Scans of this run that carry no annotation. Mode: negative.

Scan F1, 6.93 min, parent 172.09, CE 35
m/z (Th) = 65.27,87.68,87.68,91.88,91.96,110.84,128.88,137.32,145.00,156.06,157.06,172.09
Relative intensity = 2,2,3,2,2,2,7,2,2,52,7,100

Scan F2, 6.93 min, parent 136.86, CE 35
m/z (Th) = 54.96,54.97,62.05,87.67,91.10,91.88,93.05,93.96,94.12,136.86
Relative intensity = 1,1,1,1,1,1,1,1,1,100

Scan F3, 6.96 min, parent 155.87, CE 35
m/z (Th) = 57.97,155.87
Relative intensity = 81,100

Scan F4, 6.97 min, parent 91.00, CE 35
m/z (Th) = 50.50,55.86,58.02,59.70,63.13,65.17,66.29,70.70,87.67,87.67
Relative intensity = 57,47,55,50,50,60,56,69,100,93

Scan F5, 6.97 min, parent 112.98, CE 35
m/z (Th) = 51.27,54.96,68.99,69.85,70.61,75.03,78.22,93.91,112.98
Relative intensity = 3,3,100,3,3,3,3,4,5

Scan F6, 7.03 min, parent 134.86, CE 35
m/z (Th) = 134.86
Relative intensity = 100

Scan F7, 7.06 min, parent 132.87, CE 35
m/z (Th) = 62.05,132.87
Relative intensity = 1,100

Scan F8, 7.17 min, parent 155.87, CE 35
m/z (Th) = 57.97,87.67,87.68,87.68,155.87
Relative intensity = 87,4,3,4,100

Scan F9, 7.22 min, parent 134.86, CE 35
m/z (Th) = 71.09,79.88,87.67,132.04,134.86
Relative intensity = 1,1,1,1,100

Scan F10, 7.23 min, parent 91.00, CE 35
m/z (Th) = 50.65,50.84,54.95,61.43,61.98,65.18,70.91,71.32,74.75,79.98,87.30,87.67,87.67
Relative intensity = 32,32,33,33,38,33,33,44,32,39,37,100,52

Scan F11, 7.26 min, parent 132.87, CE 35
m/z (Th) = 62.09,91.88,110.89,132.87
Relative intensity = 1,1,1,100

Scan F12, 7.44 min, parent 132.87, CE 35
m/z (Th) = 54.98,69.97,87.68,123.01,132.87
Relative intensity = 1,1,2,1,100

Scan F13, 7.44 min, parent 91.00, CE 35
m/z (Th) = 51.77,56.78,57.15,59.27,59.53,59.99,61.45,64.05,64.15,66.40,71.18,71.87,81.04,81.07,86.89,87.68
Relative intensity = 36,38,33,30,38,36,35,36,42,36,35,35,35,38,35,100

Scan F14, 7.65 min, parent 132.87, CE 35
m/z (Th) = 52.74,58.70,63.57,70.66,76.43,79.07,80.96,81.05,87.67,87.67,132.87
Relative intensity = 1,1,1,1,1,1,1,2,2,2,100

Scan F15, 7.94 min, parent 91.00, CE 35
m/z (Th) = 50.85,52.98,54.98,66.38,70.79
Relative intensity = 88,88,100,97,98

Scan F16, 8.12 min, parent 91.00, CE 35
m/z (Th) = 52.57,52.87,56.92,63.99,66.36,68.16,70.45,70.69,72.05,73.06,87.68,87.69
Relative intensity = 33,31,34,41,37,36,36,44,34,37,64,100

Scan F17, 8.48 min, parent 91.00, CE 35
m/z (Th) = 51.60,59.36,61.03,62.04,63.15,70.35,76.80,84.07,90.93
Relative intensity = 84,84,88,84,82,90,85,92,100

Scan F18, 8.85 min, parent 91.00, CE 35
m/z (Th) = 50.42,52.42,52.54,52.67,54.30,56.25,60.06,61.30,62.43,83.02,87.69
Relative intensity = 56,57,61,57,55,55,53,56,70,68,100

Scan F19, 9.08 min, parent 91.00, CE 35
m/z (Th) = 53.95,54.98,64.84,68.91,69.73,70.45,77.60,81.16,82.94,87.68,87.68,87.73
Relative intensity = 37,35,40,39,46,48,41,47,43,100,61,43

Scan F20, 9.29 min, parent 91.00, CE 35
m/z (Th) = 51.07,53.80,55.03,59.52,69.26,70.48,73.41,74.78,77.68,78.33,80.16,80.19,81.06,85.28,87.68,87.68
Relative intensity = 25,23,30,28,32,30,30,29,27,30,28,27,29,29,100,32

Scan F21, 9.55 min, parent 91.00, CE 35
m/z (Th) = 50.78,62.06,62.11,64.48,70.31,70.36,70.61,74.98,75.49,81.04,84.60,87.68,87.68
Relative intensity = 29,30,34,32,32,31,39,28,28,42,30,100,53

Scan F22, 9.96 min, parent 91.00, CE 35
m/z (Th) = 50.61,51.45,54.98,63.49,70.57,70.59,87.68
Relative intensity = 33,32,36,43,37,48,100

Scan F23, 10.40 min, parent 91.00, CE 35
m/z (Th) = 54.45,57.74,58.12,61.82,62.73,63.36,68.58,69.81,70.60,81.15,87.68,87.69,88.25,89.05
Relative intensity = 35,36,40,43,34,42,37,39,41,40,100,47,38,41

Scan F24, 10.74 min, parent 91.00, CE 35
m/z (Th) = 50.13,55.34,58.85,60.11,63.53,64.27,69.73,70.16,70.62,77.80,78.81,81.04,87.69,87.69
Relative intensity = 32,36,41,38,37,36,43,36,38,32,42,42,90,100

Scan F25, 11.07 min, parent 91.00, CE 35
m/z (Th) = 51.03,52.88,56.86,58.99,59.99,62.05,74.16,84.29,86.72,87.68,87.68,87.69,89.38
Relative intensity = 35,42,45,37,37,44,43,48,48,58,100,49,45

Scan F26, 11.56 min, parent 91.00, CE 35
m/z (Th) = 52.39,54.42,54.94,55.29,57.65,61.47,67.46,78.28,79.41,79.59
Relative intensity = 74,72,100,78,93,84,92,77,88,75

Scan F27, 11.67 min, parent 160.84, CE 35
m/z (Th) = 55.03,61.02,61.97,69.02,70.65,71.92,72.09,72.32,75.45,81.00,91.88,110.37,141.22,160.84
Relative intensity = 1,1,1,1,1,1,1,1,1,1,2,2,1,100

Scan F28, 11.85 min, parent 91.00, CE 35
m/z (Th) = 50.16,50.46,53.27,55.04,72.92,81.82,87.69
Relative intensity = 45,45,49,53,52,64,100

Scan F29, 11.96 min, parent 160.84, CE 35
m/z (Th) = 52.18,54.86,70.57,70.63,72.83,74.76,75.57,80.89,87.68,87.68,91.88,92.25,99.18,110.78,114.36,125.90,130.90,143.08,147.04,158.77,160.48,160.84
Relative intensity = 1,1,1,1,1,1,1,1,2,3,2,2,1,1,1,1,1,1,1,1,1,100

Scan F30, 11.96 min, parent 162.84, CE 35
m/z (Th) = 51.44,54.99,55.02,56.37,56.53,61.95,63.49,75.26,77.14,78.24,81.04,87.26,87.68,87.68,92.63,99.53,108.63,118.99,119.38,128.57,152.42,162.84
Relative intensity = 4,7,5,5,4,5,6,6,5,5,6,5,10,8,5,6,6,11,5,5,7,100

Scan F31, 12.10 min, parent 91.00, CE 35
m/z (Th) = 54.02,70.58,71.31,81.00,87.68,87.68,87.68,87.69
Relative intensity = 46,49,45,58,74,100,60,75

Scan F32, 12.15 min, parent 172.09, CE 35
m/z (Th) = 59.28,62.03,63.15,70.55,70.59,70.97,72.92,78.61,80.98,87.68,87.68,105.52,114.99,125.91,128.88,145.00,156.06,156.70,157.06,158.76,162.92,172.09
Relative intensity = 3,4,3,4,4,4,4,4,4,4,14,5,4,4,27,5,39,4,8,5,4,100

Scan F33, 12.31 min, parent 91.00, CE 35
m/z (Th) = 51.81,52.33,52.64,63.65,67.47,70.62,72.43,77.86,87.68,87.69
Relative intensity = 46,38,38,44,55,50,50,46,75,100

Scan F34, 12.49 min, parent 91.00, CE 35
m/z (Th) = 55.03,62.00,65.23,69.38,70.05,72.34,74.50,77.94,87.69,87.69
Relative intensity = 27,33,29,30,31,31,30,29,100,43

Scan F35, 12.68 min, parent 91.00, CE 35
m/z (Th) = 52.57,53.02,55.86,56.14,61.93,62.06,62.09,65.82,78.14,80.18,83.74,87.69
Relative intensity = 26,39,30,32,36,34,32,34,31,32,39,100

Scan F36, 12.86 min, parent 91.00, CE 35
m/z (Th) = 54.95,61.96,76.72,77.93,87.68,87.68,87.87
Relative intensity = 34,32,35,37,100,45,40

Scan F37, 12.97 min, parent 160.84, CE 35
m/z (Th) = 50.91,74.96,87.69,87.69,91.87,91.88,93.02,95.10,112.09,124.71,157.89,160.84
Relative intensity = 1,1,2,2,1,1,1,1,1,1,1,100

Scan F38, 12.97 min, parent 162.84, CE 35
m/z (Th) = 62.02,62.05,71.58,79.60,91.88,96.39,102.90,106.53,107.17,110.08,118.99,131.25,151.08,158.60,162.84
Relative intensity = 4,4,4,4,5,4,4,4,4,4,5,5,5,4,100

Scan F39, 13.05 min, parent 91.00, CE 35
m/z (Th) = 62.33,70.90,78.12,79.83,81.19,87.69,87.72
Relative intensity = 37,38,39,38,43,100,45

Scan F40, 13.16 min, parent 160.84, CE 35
m/z (Th) = 51.29,57.78,62.08,62.14,70.48,70.68,75.69,87.69,87.69,90.34,94.04,111.96,141.05,158.59,160.84
Relative intensity = 14,13,14,14,14,14,12,17,34,15,17,16,15,15,100

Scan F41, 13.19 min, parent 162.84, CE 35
m/z (Th) = 87.69,87.69,118.99,149.17,162.84
Relative intensity = 1,1,1,1,100

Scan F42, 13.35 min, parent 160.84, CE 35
m/z (Th) = 54.96,75.03,87.69,87.69,91.88,94.01,98.12,106.89,129.14,156.92,160.84
Relative intensity = 1,1,1,1,1,1,1,1,1,1,100

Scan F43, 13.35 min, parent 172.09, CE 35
m/z (Th) = 50.68,55.07,57.04,57.57,63.04,68.18,70.08,70.61,70.78,72.65,86.23,87.69,87.70,87.70,91.88,126.73,149.63,156.06,158.81,159.09,160.48,172.09
Relative intensity = 10,10,10,10,11,10,11,13,12,11,11,11,13,17,22,11,14,49,13,12,12,100

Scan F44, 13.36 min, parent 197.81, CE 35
m/z (Th) = 160.84,162.84,197.81
Relative intensity = 38,100,61

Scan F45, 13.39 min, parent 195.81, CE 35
m/z (Th) = 160.84,195.81
Relative intensity = 100,77

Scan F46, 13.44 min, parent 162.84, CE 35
m/z (Th) = 62.07,94.03,118.99,162.84
Relative intensity = 1,1,3,100

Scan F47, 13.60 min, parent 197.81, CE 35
m/z (Th) = 160.84,162.84,197.81
Relative intensity = 35,100,54

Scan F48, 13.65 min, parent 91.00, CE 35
m/z (Th) = 54.82,56.61,58.37,62.06,62.08,68.06,70.44,80.68,81.08,87.13,87.69,87.69,87.69
Relative intensity = 26,31,36,37,32,31,32,32,39,32,35,100,52

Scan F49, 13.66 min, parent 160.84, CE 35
m/z (Th) = 53.49,53.56,54.07,60.40,60.42,64.33,65.69,79.87,81.36,87.69,91.88,101.74,103.57,111.78,121.75,124.41,139.19,144.48,155.90,160.84
Relative intensity = 1,1,1,1,1,1,1,1,1,2,2,1,1,1,1,1,1,1,2,100

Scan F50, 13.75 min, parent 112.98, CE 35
m/z (Th) = 68.99,112.98
Relative intensity = 100,7

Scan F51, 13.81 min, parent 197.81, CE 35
m/z (Th) = 160.84,162.84,197.81
Relative intensity = 34,89,100

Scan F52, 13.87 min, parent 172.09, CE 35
m/z (Th) = 51.92,61.80,62.16,62.17,62.23,70.53,87.69,87.69,90.04,90.54,102.04,111.51,127.86,128.88,131.06,156.06,157.06,172.09
Relative intensity = 2,2,2,2,2,2,4,4,2,2,2,2,2,5,2,47,5,100

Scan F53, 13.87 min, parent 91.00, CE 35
m/z (Th) = 62.07,64.21,64.24,64.24,65.44,66.75,70.60,70.76,71.65,81.16,86.60,87.69
Relative intensity = 59,67,61,66,60,61,100,71,73,66,73,100

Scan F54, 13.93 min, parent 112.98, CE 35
m/z (Th) = 68.99,87.69,87.69,112.98
Relative intensity = 100,3,4,6

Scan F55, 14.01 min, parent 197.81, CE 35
m/z (Th) = 160.84,162.84,197.81
Relative intensity = 35,100,80

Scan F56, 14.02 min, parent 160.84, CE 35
m/z (Th) = 51.51,55.35,59.35,62.05,68.93,71.17,87.68,91.88,93.97,106.77,110.32,110.49,118.30,124.85,131.26,160.84
Relative intensity = 10,15,11,12,11,12,30,18,13,13,13,18,11,12,16,100

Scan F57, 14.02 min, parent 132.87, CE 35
m/z (Th) = 50.59,54.97,54.99,55.55,56.92,61.99,64.55,69.40,70.62,70.86,72.61,75.69,79.35,81.14,86.94,88.61,91.88,97.45,98.91,120.43,132.87,132.90
Relative intensity = 3,3,3,3,3,3,3,3,4,4,3,3,3,4,4,4,5,3,3,4,100,5

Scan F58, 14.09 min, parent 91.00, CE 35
m/z (Th) = 51.55,54.98,59.43,70.60,81.03,87.68
Relative intensity = 57,51,55,75,53,100

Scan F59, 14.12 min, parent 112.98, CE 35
m/z (Th) = 68.99,112.98
Relative intensity = 100,6

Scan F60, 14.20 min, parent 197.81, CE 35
m/z (Th) = 160.84,162.84,197.81
Relative intensity = 37,100,79

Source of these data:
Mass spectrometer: Thermo Q Exactive Orbitrap
Run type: blank
Dataset: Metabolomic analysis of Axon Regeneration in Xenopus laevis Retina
